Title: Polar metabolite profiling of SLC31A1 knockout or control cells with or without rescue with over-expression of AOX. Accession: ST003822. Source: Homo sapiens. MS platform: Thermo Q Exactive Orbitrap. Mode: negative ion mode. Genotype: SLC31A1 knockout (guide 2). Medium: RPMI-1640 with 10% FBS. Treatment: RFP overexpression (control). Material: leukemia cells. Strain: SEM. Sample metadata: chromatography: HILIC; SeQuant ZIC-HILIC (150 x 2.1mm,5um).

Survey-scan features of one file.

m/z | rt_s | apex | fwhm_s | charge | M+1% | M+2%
395.948 | 384 | 2.2e6 | 6 | - | - | -
394.993 | 385 | 4.7e6 | 18 | - | - | -
362.994 | 399 | 8.9e6 | 21 | 1 | 13 | -
275.013 | 399 | 8.1e6 | 21 | 1 | 13 | 5
758.972 | 399 | 2.8e6 | 18 | - | - | -
364.992 | 404 | 4.8e7 | 16 | 1 | 15 | 9
128.035 | 404 | 3.2e7 | 16 | 1 | 5 | -
89.024 | 405 | 1.9e7 | 28 | - | - | -
119.035 | 405 | 1.6e7 | 19 | 1 | 4 | -
173.009 | 405 | 6.7e6 | 57 | 1 | 8 | -
146.046 | 405 | 1.7e6 | 19 | - | - | -
75.009 | 407 | 1.4e7 | 7 | - | - | -
172.025 | 407 | 2.6e6 | 19 | - | - | -
586.994 | 407 | 2.3e6 | 10 | - | - | -
115.004 | 407 | 2.1e6 | 4 | - | - | -
319.049 | 407 | 1.8e6 | 12 | 1 | 9 | -
233.031 | 410 | 2.4e6 | 49 | - | - | -
99.009 | 410 | 2.3e6 | 9 | - | - | -
383.048 | 411 | 4.6e6 | 13 | - | - | -
191.020 | 411 | 2.3e7 | 22 | - | - | -
391.034 | 411 | 5.7e6 | 11 | 1 | 15 | -
129.019 | 413 | 1.5e7 | 31 | 1 | 5 | -
333.019 | 413 | 2.5e6 | 18 | - | - | -
89.024 | 414 | 1.6e7 | 15 | - | - | -
115.004 | 414 | 4.7e6 | 12 | - | - | -
123.999 | 416 | 1.8e6 | 48 | - | - | -
274.000 | 417 | 3.2e6 | 21 | - | - | -
303.036 | 419 | 1.8e6 | 43 | - | - | -
461.075 | 422 | 1.8e6 | 25 | - | - | -
114.056 | 425 | 6.5e6 | 16 | - | - | -
367.007 | 425 | 2.9e6 | 64 | - | - | -
261.062 | 427 | 3.5e7 | 25 | 1 | 12 | -
105.019 | 429 | 3.3e7 | 7 | - | - | -
171.030 | 429 | 8.0e6 | 25 | 1 | 8 | -
293.052 | 429 | 1.8e6 | 41 | - | - | -
219.032 | 435 | 6.1e6 | 13 | 1 | 6 | 2
375.075 | 435 | 1.8e6 | 16 | 1 | 14 | -
257.031 | 438 | 1.7e6 | 19 | - | - | -
94.981 | 444 | 4.4e6 | 22 | - | - | -
147.030 | 444 | 2.3e6 | 70 | - | - | -
323.063 | 450 | 3.4e6 | 27 | 1 | 12 | 3
363.038 | 456 | 2.2e6 | 15 | 1 | 15 | -
277.038 | 456 | 1.8e6 | 18 | - | - | -
103.004 | 458 | 1.2e7 | 8 | - | - | -
130.015 | 458 | 8.8e6 | 24 | 1 | 4 | -
131.035 | 458 | 3.2e6 | 8 | - | - | -
88.004 | 459 | 2.8e6 | 18 | - | - | -
173.009 | 464 | 7.7e6 | 33 | 1 | 7 | -
96.970 | 464 | 2.0e6 | 6 | - | - | -
355.053 | 465 | 2.0e6 | 24 | 1 | 12 | 4
334.047 | 468 | 1.3e7 | 8 | - | - | -
335.043 | 468 | 5.1e7 | 9 | 1 | 11 | 2
327.058 | 468 | 1.0e7 | 9 | - | - | -
367.070 | 468 | 3.0e6 | 6 | 1 | 12 | -
369.014 | 468 | 2.1e6 | 9 | 1 | 12 | -
163.025 | 470 | 2.6e8 | 13 | 1 | 6 | 1
103.004 | 470 | 7.1e7 | 13 | 1 | 3 | 1
195.051 | 470 | 1.1e7 | 15 | 1 | 8 | -
349.040 | 470 | 1.8e6 | 13 | 1 | 13 | -
337.059 | 471 | 6.6e6 | 7 | 1 | 11 | -
308.052 | 471 | 2.1e6 | 9 | - | - | -
307.048 | 473 | 2.2e7 | 9 | - | - | -
306.052 | 473 | 5.4e6 | 10 | - | - | -
166.044 | 473 | 4.5e6 | 12 | - | - | -
308.067 | 473 | 1.9e6 | 8 | - | - | -
309.064 | 474 | 6.7e6 | 8 | 1 | 8 | -
165.041 | 474 | 8.1e7 | 12 | - | - | -
299.062 | 474 | 1.7e6 | 9 | - | - | -
135.030 | 476 | 5.6e8 | 10 | 1 | 0 | 1
279.053 | 476 | 3.8e7 | 10 | 1 | 9 | -
136.033 | 476 | 2.6e7 | 9 | 1 | 2 | -
278.057 | 476 | 8.9e6 | 10 | - | - | -
75.009 | 476 | 5.7e6 | 10 | - | - | -
89.024 | 476 | 4.1e6 | 27 | - | - | -
271.067 | 476 | 1.8e6 | 7 | - | - | -
177.041 | 476 | 1.8e6 | 16 | - | - | -
320.999 | 476 | 1.7e6 | 12 | - | - | -
226.997 | 477 | 2.9e6 | 27 | - | - | -
117.019 | 477 | 2.6e6 | 16 | - | - | -
208.986 | 477 | 1.7e6 | 33 | - | - | -
281.052 | 479 | 1.0e7 | 7 | - | - | -
99.009 | 479 | 1.9e6 | 19 | - | - | -
309.047 | 480 | 1.1e7 | 19 | 1 | 10 | -
96.970 | 480 | 6.3e6 | 7 | - | - | -
245.043 | 480 | 3.8e6 | 10 | 1 | 7 | -
145.008 | 480 | 3.7e6 | 6 | - | - | -
98.967 | 480 | 2.4e6 | 36 | - | - | -
145.014 | 483 | 8.7e8 | 12 | 1 | 6 | 1
115.004 | 483 | 2.3e7 | 12 | 1 | 4 | -
191.020 | 483 | 1.8e7 | 13 | 1 | 7 | -
180.991 | 483 | 7.0e6 | 10 | - | - | -
87.009 | 483 | 6.5e6 | 12 | - | - | -
182.988 | 483 | 2.4e6 | 10 | - | - | -
337.042 | 484 | 5.9e6 | 10 | 1 | 13 | 3
363.038 | 484 | 2.2e6 | 16 | 1 | 17 | -
291.036 | 485 | 1.1e7 | 9 | 1 | 9 | -
71.014 | 485 | 4.6e6 | 15 | - | - | -
142.999 | 485 | 4.1e6 | 33 | - | - | -
99.009 | 485 | 3.0e6 | 7 | - | - | -
144.007 | 485 | 2.2e6 | 18 | - | - | -
289.038 | 485 | 1.8e6 | 16 | - | - | -
190.036 | 486 | 1.1e7 | 19 | - | - | -
179.056 | 486 | 2.1e6 | 12 | - | - | -
161.009 | 492 | 1.8e6 | 42 | - | - | -
136.033 | 494 | 5.1e6 | 15 | - | - | -
231.051 | 495 | 3.3e6 | 15 | - | - | -
391.089 | 504 | 2.2e6 | 15 | 1 | 17 | 3
309.064 | 504 | 9.2e6 | 9 | 1 | 9 | -
337.059 | 504 | 4.3e6 | 12 | 1 | 12 | -
308.068 | 504 | 2.0e6 | 10 | - | - | -
96.970 | 507 | 3.4e6 | 8 | - | - | -
311.062 | 507 | 3.3e6 | 12 | 1 | 16 | 2
87.009 | 507 | 3.1e6 | 4 | - | - | -
165.041 | 509 | 1.8e8 | 13 | 1 | 6 | 1
75.009 | 509 | 1.9e6 | 19 | - | - | -
339.075 | 510 | 2.2e7 | 10 | 1 | 12 | 2
338.078 | 510 | 5.6e6 | 10 | - | - | -
115.004 | 510 | 4.8e6 | 6 | - | - | -
94.981 | 512 | 4.4e6 | 24 | - | - | -
335.063 | 512 | 3.2e6 | 18 | - | - | -
265.057 | 513 | 3.5e6 | 15 | - | - | -
365.054 | 513 | 3.0e6 | 14 | 1 | 12 | -
130.051 | 513 | 1.9e6 | 13 | 1 | 7 | -
101.024 | 516 | 3.9e6 | 9 | - | - | -
89.024 | 516 | 3.3e6 | 18 | - | - | -
96.970 | 516 | 2.9e6 | 10 | - | - | -
124.007 | 519 | 5.1e6 | 4 | - | - | -
94.981 | 519 | 5.0e6 | 27 | - | - | -
119.035 | 519 | 2.2e6 | 16 | - | - | -
245.031 | 520 | 2.7e6 | 23 | - | - | -
341.073 | 520 | 1.7e6 | 14 | 1 | 16 | -
349.059 | 521 | 3.6e6 | 6 | 1 | 13 | -
124.007 | 524 | 1.7e7 | 6 | - | - | -
300.040 | 527 | 4.7e6 | 13 | - | - | -
175.048 | 527 | 2.6e6 | 7 | - | - | -
175.017 | 528 | 1.7e7 | 13 | - | - | -
87.009 | 528 | 1.6e7 | 9 | - | - | -
352.061 | 528 | 8.6e6 | 19 | - | - | -
175.014 | 528 | 7.3e6 | 19 | - | - | -
175.012 | 528 | 3.1e6 | 15 | - | - | -
339.058 | 528 | 2.7e6 | 31 | - | - | -
175.000 | 528 | 2.4e6 | 9 | - | - | -
435.079 | 528 | 2.1e6 | 30 | - | - | -
115.004 | 530 | 5.9e7 | 24 | - | - | -
177.029 | 530 | 3.3e7 | 24 | - | - | -
175.031 | 530 | 1.8e7 | 10 | - | - | -
175.087 | 530 | 8.3e6 | 12 | - | - | -
174.017 | 530 | 5.2e6 | 25 | - | - | -
353.062 | 530 | 2.5e6 | 16 | - | - | -
86.001 | 530 | 1.7e6 | 10 | - | - | -
85.030 | 531 | 2.2e6 | 28 | - | - | -
116.007 | 533 | 2.6e6 | 21 | - | - | -
175.025 | 534 | 2.7e9 | 24 | 1 | 7 | -
351.058 | 534 | 6.3e7 | 20 | - | - | -
359.043 | 534 | 1.4e7 | 26 | - | - | -
346.057 | 534 | 6.7e6 | 10 | 1 | 11 | -
522.088 | 534 | 5.1e6 | 12 | 1 | 22 | 4
358.047 | 534 | 3.9e6 | 25 | - | - | -
112.988 | 534 | 3.1e6 | 24 | - | - | -
178.033 | 534 | 2.6e6 | 21 | - | - | -
113.024 | 536 | 4.7e6 | 25 | - | - | -
373.040 | 536 | 4.1e6 | 26 | - | - | -
99.009 | 536 | 3.5e6 | 39 | - | - | -
360.047 | 536 | 2.2e6 | 25 | 1 | 27 | -
127.004 | 537 | 8.2e6 | 30 | - | - | -
331.072 | 537 | 4.1e6 | 67 | - | - | -
86.001 | 537 | 1.6e6 | 12 | - | - | -
175.033 | 539 | 1.5e7 | 12 | - | - | -
409.100 | 539 | 4.9e6 | 40 | - | - | -
111.009 | 539 | 4.7e6 | 50 | - | - | -
174.961 | 540 | 4.7e6 | 4 | - | - | -
323.063 | 540 | 2.6e6 | 34 | - | - | -
145.062 | 540 | 2.4e6 | 13 | - | - | -
175.048 | 541 | 1.7e6 | 6 | - | - | -
195.051 | 543 | 2.1e6 | 12 | - | - | -
406.009 | 544 | 2.4e6 | 9 | - | - | -
391.089 | 544 | 2.0e6 | 28 | 1 | 21 | -
182.010 | 544 | 1.6e6 | 15 | - | - | -
174.962 | 546 | 3.1e6 | 6 | - | - | -
277.057 | 547 | 1.0e7 | 37 | 1 | 10 | -
138.020 | 547 | 5.0e6 | 30 | - | - | -
247.046 | 547 | 2.1e6 | 28 | 1 | 14 | -
367.053 | 550 | 1.0e7 | 37 | 1 | 14 | 4
375.038 | 550 | 2.4e6 | 21 | 1 | 16 | -
321.047 | 550 | 1.6e6 | 22 | - | - | -
385.063 | 552 | 3.3e6 | 39 | - | - | -
138.020 | 555 | 4.3e6 | 7 | - | - | -
277.944 | 555 | 3.9e6 | 12 | 1 | 9 | -
305.052 | 555 | 2.2e6 | 29 | - | - | -
94.981 | 556 | 5.3e6 | 19 | - | - | -
138.020 | 559 | 4.4e6 | 4 | - | - | -
175.017 | 561 | 2.2e6 | 7 | - | - | -
146.046 | 564 | 5.2e7 | 13 | 1 | 5 | 1
128.035 | 564 | 8.0e6 | 12 | - | - | -
335.063 | 564 | 2.2e6 | 13 | 1 | 15 | -
435.079 | 568 | 1.0e7 | 12 | 1 | 18 | 3
174.041 | 568 | 3.6e6 | 10 | 1 | 8 | -
75.009 | 570 | 6.1e6 | 6 | - | - | -
96.970 | 571 | 4.9e6 | 7 | - | - | -
182.059 | 573 | 4.6e6 | 15 | 1 | 6 | -
